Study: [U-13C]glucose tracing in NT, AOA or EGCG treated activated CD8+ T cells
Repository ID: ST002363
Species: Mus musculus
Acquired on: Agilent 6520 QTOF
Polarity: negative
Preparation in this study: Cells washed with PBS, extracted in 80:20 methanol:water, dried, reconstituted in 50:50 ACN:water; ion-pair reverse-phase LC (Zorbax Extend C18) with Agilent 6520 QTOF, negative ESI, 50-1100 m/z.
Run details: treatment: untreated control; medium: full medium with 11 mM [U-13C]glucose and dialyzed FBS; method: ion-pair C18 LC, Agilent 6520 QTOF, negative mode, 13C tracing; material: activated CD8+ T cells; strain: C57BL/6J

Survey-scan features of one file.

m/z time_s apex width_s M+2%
239.015 489 1.3e3 2 -
226.980 490 1.3e3 8 -
69.069 491 1.3e3 3 -
164.956 492 3.4e3 19 -
347.104 493 4.0e3 3 -
348.107 493 2.5e3 2 -
337.075 494 1.8e3 3 -
349.109 494 1.3e3 3 -
154.973 495 1.3e3 11 -
114.990 495 1.2e3 10 -
452.075 497 3.8e3 5 22
69.068 497 1.4e3 3 -
146.938 499 1.7e3 18 -
134.865 499 1.3e3 19 -
102.954 499 1.3e3 19 -
116.928 499 2.5e3 22 -
226.980 501 1.3e3 6 -
160.841 503 1.6e3 11 -
69.068 504 1.4e3 2 -
771.111 504 1.2e3 5 -
547.076 504 1.3e3 7 -
792.092 505 1.3e3 6 -
740.121 505 1.3e3 6 -
553.095 505 2.5e3 6 -
572.067 505 1.3e3 6 -
545.069 506 4.3e3 6 -
770.110 506 2.1e3 5 -
548.077 506 1.2e3 5 -
672.133 506 2.2e3 6 37
549.083 506 2.9e3 6 -
162.839 506 1.4e3 12 -
198.894 507 1.6e3 2 -
260.916 507 1.5e3 3 -
154.903 507 1.3e3 1 -
340.859 507 4.5e3 2 -
342.854 507 3.4e3 2 49
148.931 507 3.3e3 1 -
104.929 507 2.4e3 2 -
338.859 508 2.4e3 2 -
310.894 508 1.5e3 1 -
336.861 508 1.5e3 2 -
454.838 508 1.5e3 2 74
248.888 508 1.5e3 2 -
308.904 509 3.4e3 3 -
180.899 509 2.3e3 4 -
296.878 509 2.2e3 3 -
372.898 509 1.2e3 3 -
310.889 509 1.2e3 1 -
420.888 509 3.3e3 3 76
418.888 509 2.5e3 4 -
294.879 509 2.3e3 4 -
150.945 509 1.6e3 2 -
534.869 509 1.4e3 3 -
390.924 509 1.3e3 1 -
324.940 510 1.7e3 10 -
70.999 510 1.2e3 10 -
278.925 511 2.6e3 11 -
294.881 511 1.7e3 12 -
276.954 511 1.5e3 6 -
502.919 511 2.3e3 6 -
246.962 511 1.4e3 10 -
503.920 511 1.3e3 6 -
568.909 511 1.1e3 6 -
387.940 511 4.5e3 7 -
322.941 511 3.7e3 10 -
275.959 511 2.5e3 8 -
454.927 511 2.4e3 7 -
501.921 511 2.3e3 5 -
323.940 511 1.3e3 2 -
228.965 511 1.2e3 12 -
392.910 511 1.6e3 8 -
150.947 512 1.8e3 10 -
115.990 512 1.4e3 10 -
116.986 512 1.6e3 10 -
148.948 512 3.9e3 12 -
500.920 512 3.4e3 6 -
263.931 512 1.8e3 7 -
408.932 512 1.8e3 10 34
456.926 513 1.3e3 3 -
264.927 513 3.5e3 8 -
956.975 513 1.7e3 13 -
342.946 513 2.1e3 8 -
210.950 513 3.2e3 13 -
323.943 513 1.4e3 10 -
957.969 514 2.9e3 13 -
294.954 514 1.3e3 7 -
208.961 516 2.0e3 13 -
294.878 516 1.6e3 2 -
192.936 516 1.5e3 11 -
294.952 516 1.3e3 6 -
248.967 516 2.6e3 4 -
227.967 516 1.2e3 12 -
128.877 517 1.8e3 10 -
170.870 518 3.2e3 16 -
162.838 519 4.1e3 11 -
164.945 519 2.0e3 12 -
160.842 519 4.4e3 12 -
126.881 519 2.7e3 16 -
172.867 519 2.2e3 11 -
240.855 519 1.2e3 4 -
232.931 519 1.2e3 9 -
248.886 520 1.5e3 6 -
164.835 520 1.3e3 11 -
238.858 521 2.3e3 12 -
552.093 521 1.4e3 7 -
196.892 521 1.7e3 4 -
240.854 522 1.5e3 9 -
180.899 522 2.4e3 15 -
258.916 524 1.7e3 11 -
102.949 524 2.9e3 17 -
336.859 526 1.6e3 9 -
196.894 526 2.4e3 13 -
982.990 527 1.2e3 25 -
170.832 527 1.4e3 7 -
172.829 527 1.2e3 6 -
134.866 527 1.4e3 14 -
240.909 529 2.7e3 14 -
78.959 529 2.0e3 20 -
164.953 529 1.7e3 12 -
962.409 529 1.5e3 4 -
963.412 529 3.4e3 4 -
174.954 530 1.2e3 5 -
619.117 530 4.1e3 12 -
621.122 531 1.5e3 11 -
69.069 532 1.3e3 3 -
189.931 532 2.4e3 3 -
145.940 532 2.2e3 3 -
620.121 532 1.7e3 11 -
617.111 532 1.5e3 4 -
618.114 532 1.3e3 11 -
552.974 533 3.2e3 82 -
130.966 535 3.0e3 10 -
248.897 535 1.7e3 2 -
372.901 535 3.2e3 7 -
170.870 535 2.3e3 12 -
208.917 535 2.0e3 8 -
172.867 535 1.7e3 9 -
564.829 535 1.3e3 5 -
310.874 535 2.4e3 10 -
434.871 536 4.1e3 5 -
502.858 536 1.7e3 7 -
294.889 536 1.7e3 7 -
206.972 536 2.4e3 6 -
226.925 536 2.4e3 16 -
242.943 536 4.1e3 17 -
128.878 536 1.2e3 8 -
178.972 536 1.9e3 6 -
305.916 536 1.3e3 5 -
164.930 537 3.4e3 6 -
248.901 537 1.4e3 1 -
450.844 537 2.0e3 7 -
180.905 537 1.6e3 7 -
310.926 538 1.4e3 17 -
1131.485 540 1.3e3 4 -
956.975 540 1.2e3 17 -
178.975 540 1.2e3 2 -
248.902 540 1.5e3 8 -
180.902 541 1.5e3 4 -
204.967 541 1.4e3 8 -
310.870 542 1.5e3 5 -
164.932 542 2.7e3 5 -
577.087 545 1.4e3 13 -
164.937 547 2.0e3 6 -
69.069 548 1.1e3 6 -
576.083 549 3.5e3 28 -
553.976 549 1.5e3 65 -
578.091 550 1.5e3 15 -
204.964 552 1.4e3 11 -
178.975 553 1.4e3 6 -
204.966 554 1.3e3 3 -
577.087 556 1.3e3 11 -
230.956 557 2.9e3 15 -
242.943 557 2.3e3 73 -
178.976 557 1.4e3 7 -
240.908 559 1.9e3 3 -
204.963 562 1.6e3 9 -
304.911 562 1.4e3 2 -
578.090 562 1.4e3 13 -
554.980 562 1.2e3 14 -
626.262 563 1.8e3 4 -
69.069 564 1.2e3 10 -
164.945 564 1.6e3 7 -
304.914 564 1.4e3 14 -
320.892 566 1.3e3 2 -
204.962 568 1.6e3 7 -
178.976 569 1.5e3 7 -
164.944 573 1.4e3 12 -
240.910 574 1.8e3 22 -
204.961 576 1.4e3 3 -
226.922 577 1.2e3 10 -
304.912 578 1.2e3 2 -
69.068 581 1.3e3 3 -
204.963 582 1.4e3 6 -
320.888 582 1.2e3 28 -
164.943 585 1.4e3 4 -
304.915 586 1.3e3 9 -
204.960 587 1.6e3 9 -
256.954 588 1.4e3 19 -
204.964 591 1.3e3 2 -
304.915 592 1.4e3 11 -
